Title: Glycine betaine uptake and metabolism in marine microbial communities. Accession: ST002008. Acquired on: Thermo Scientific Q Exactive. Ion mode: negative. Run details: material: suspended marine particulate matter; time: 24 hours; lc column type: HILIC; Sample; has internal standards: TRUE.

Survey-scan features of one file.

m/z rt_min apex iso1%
105.0446 13.48 8.3e5 -
171.0669 13.48 8.0e5 -
122.0348 13.48 8.0e5 -
163.0616 13.48 7.8e5 -
157.0511 13.48 7.6e5 -
134.0349 13.48 7.2e5 -
121.0507 13.48 6.9e5 -
61.0170 13.48 6.7e5 -
159.0668 13.48 6.5e5 -
136.0506 13.48 6.2e5 -
186.0780 13.48 5.6e5 -
133.0509 13.48 5.5e5 -
175.0617 13.48 5.0e5 -
147.0666 13.48 4.9e5 -
123.0553 13.48 4.8e5 -
187.0621 13.48 3.9e5 -
189.0775 13.48 3.6e5 -
121.0396 13.48 3.5e5 -
202.0730 13.48 3.0e5 -
146.0715 13.48 2.6e5 -
61.0275 13.48 2.3e5 -
137.0346 13.48 1.5e5 -
125.0346 13.48 1.4e5 -
215.0737 13.51 1.6e5 -
75.9934 13.53 2.2e5 -
117.0185 13.53 1.4e5 -
112.9980 13.56 1.2e5 -
176.9318 13.57 2.4e5 -
367.0358 13.61 3.0e5 -
101.0232 13.61 1.4e5 -
177.0773 13.61 1.2e5 -
60.9783 13.62 2.5e5 -
60.9571 13.64 2.5e5 -
61.1145 13.65 8.7e5 -
60.8695 13.65 8.5e5 -
61.0039 13.65 3.1e5 -
114.9351 13.65 1.9e5 -
238.8784 13.65 1.7e5 -
105.9348 13.65 1.3e5 -
142.9721 13.68 3.0e5 -
61.0032 13.68 2.8e5 -
336.8587 13.68 2.1e5 -
138.9696 13.68 1.5e5 -
111.0552 13.70 3.0e5 -
175.0617 13.70 3.0e5 -
214.0807 13.70 1.9e5 -
132.0556 13.71 9.9e5 -
91.0289 13.71 8.7e5 -
131.0352 13.71 5.9e5 -
105.0446 13.71 5.3e5 -
134.0349 13.71 4.4e5 -
103.9977 13.73 4.0e5 -
61.0274 13.76 3.1e5 -
314.8767 13.78 6.8e5 -
61.0359 13.78 3.1e5 -
137.9397 13.78 2.9e5 -
60.8695 13.79 8.8e5 -
96.7139 13.79 8.3e5 -
100.9589 13.79 3.5e5 -
97.0100 13.81 5.3e5 -
81.9519 13.81 3.9e5 -
505.8562 13.81 3.3e5 -
96.8698 13.81 2.7e5 -
218.8936 13.81 2.7e5 -
95.9509 13.84 3.5e5 -
174.9366 13.86 5.3e5 -
218.9047 13.86 4.5e5 -
176.9967 13.86 3.7e5 -
198.9269 13.86 2.6e5 -
232.8742 13.87 5.6e5 -
227.8942 13.87 4.2e5 -
198.9185 13.87 3.4e5 -
412.8312 13.87 2.8e5 -
97.2047 13.89 8.4e5 -
60.8695 13.89 7.7e5 -
184.0067 13.89 4.1e5 -
249.9700 13.90 1.7e5 -
97.0083 13.92 6.7e5 -
84.0078 13.94 2.6e5 -
117.0181 13.97 1.9e5 -
88.0028 13.98 4.6e5 -
61.0050 13.98 2.7e5 -
152.9166 14.00 8.7e5 -
61.0174 14.02 6.8e5 -
123.9009 14.02 1.5e5 -
92.0494 14.03 1.8e5 -
136.0505 14.05 6.2e5 -
227.8905 14.05 2.7e5 -
137.0346 14.05 1.8e5 -
60.8696 14.08 8.4e5 -
226.0540 14.08 3.8e5 -
66.0085 14.08 3.6e5 -
60.9788 14.08 3.0e5 -
434.8136 14.08 2.3e5 -
134.0712 14.08 1.5e5 -
82.0286 14.09 8.3e5 -
107.0239 14.09 3.3e5 -
103.9977 14.09 3.2e5 -
91.0209 14.09 2.7e5 -
146.0713 14.09 2.1e5 -
196.8847 14.09 1.7e5 -
173.0823 14.09 1.6e5 -
150.0299 14.09 1.4e5 -
60.9573 14.11 2.5e5 -
135.9441 14.11 1.6e5 -
336.8586 14.11 1.4e5 -
60.9824 14.13 8.1e5 -
133.0396 14.13 1.7e5 -
173.0461 14.13 1.5e5 -
60.8695 14.16 7.1e5 -
90.0085 14.16 4.2e5 -
190.0728 14.16 2.0e5 -
184.0620 14.16 2.0e5 -
129.0910 14.16 1.8e5 -
191.0190 14.17 2.8e5 -
176.9319 14.17 2.2e5 -
112.9980 14.17 1.5e5 -
128.9669 14.17 1.5e5 -
101.0232 14.19 1.3e5 -
115.0389 14.21 2.1e5 -
158.9337 14.22 1.2e5 -
60.9777 14.24 1.5e5 -
166.0535 14.24 1.4e5 -
61.9981 14.25 2.3e5 -
61.0101 14.25 1.8e5 -
60.9745 14.25 1.7e5 -
96.0079 14.27 1.5e5 -
131.0353 14.30 7.9e5 -
144.0557 14.30 3.5e5 -
100.0028 14.30 1.3e5 -
61.0013 14.32 7.0e5 -
60.9474 14.32 4.5e5 -
171.1382 14.32 1.6e5 -
73.0282 14.33 2.9e5 -
61.0269 14.33 2.4e5 -
75.9933 14.36 2.3e5 -
131.0352 14.40 9.7e5 -
130.0400 14.40 9.2e5 -
105.0446 14.40 8.2e5 -
118.0399 14.40 8.2e5 -
120.0556 14.40 7.5e5 -
133.0509 14.40 5.6e5 -
134.0349 14.40 5.6e5 -
147.0666 14.40 4.3e5 -
177.0774 14.40 3.6e5 -
202.0729 14.40 3.4e5 -
172.0621 14.40 3.2e5 -
225.0890 14.40 1.6e5 -
95.0239 14.41 3.8e5 -
97.0395 14.41 2.8e5 -
69.0081 14.41 2.0e5 -
110.0236 14.41 1.0e5 -
61.0358 14.43 3.2e5 -
173.0460 14.44 2.3e5 -
94.0286 14.44 1.0e5 -
92.0242 14.46 6.6e5 -
66.0085 14.46 5.3e5 -
107.0432 14.46 4.2e5 -
110.0348 14.46 3.5e5 -
65.9972 14.46 3.3e5 -
96.0555 14.46 2.3e5 -
249.9701 14.46 2.0e5 -
110.0429 14.46 1.3e5 -
140.0455 14.46 1.3e5 -
113.0344 14.46 9.4e4 -
175.0241 14.48 1.4e5 -
191.0932 14.48 1.1e5 -
72.0079 14.51 1.9e5 -
214.9335 14.51 1.4e5 -
125.0345 14.53 2.4e5 -
227.8934 14.54 2.0e5 -
61.0267 14.56 2.7e5 -
80.0105 14.56 1.8e5 -
135.9441 14.57 1.6e5 -
120.0556 14.59 5.3e5 -
90.0085 14.59 4.9e5 -
160.0507 14.59 2.2e5 -
205.1592 14.59 2.0e5 -
101.0344 14.59 1.1e5 -
146.0349 14.60 1.6e5 -
138.0187 14.60 1.4e5 -
166.0534 14.60 1.2e5 -
68.0129 14.64 9.0e5 -
85.0283 14.65 1.4e5 -
136.9390 14.65 1.1e5 -
95.9789 14.67 1.0e5 -
96.0555 14.70 1.5e5 -
222.9145 14.70 1.3e5 -
210.0781 14.70 1.2e5 -
66.0085 14.72 5.6e5 -
110.0347 14.72 3.7e5 -
240.8708 14.72 1.3e5 -
117.0184 14.75 1.9e5 -
227.8941 14.75 1.3e5 -
61.0019 14.77 4.8e5 -
256.9110 14.80 1.9e5 -
150.0663 14.81 9.5e5 -
82.0398 14.81 9.2e5 -
76.9867 14.81 4.1e5 -
202.0729 14.81 3.9e5 -
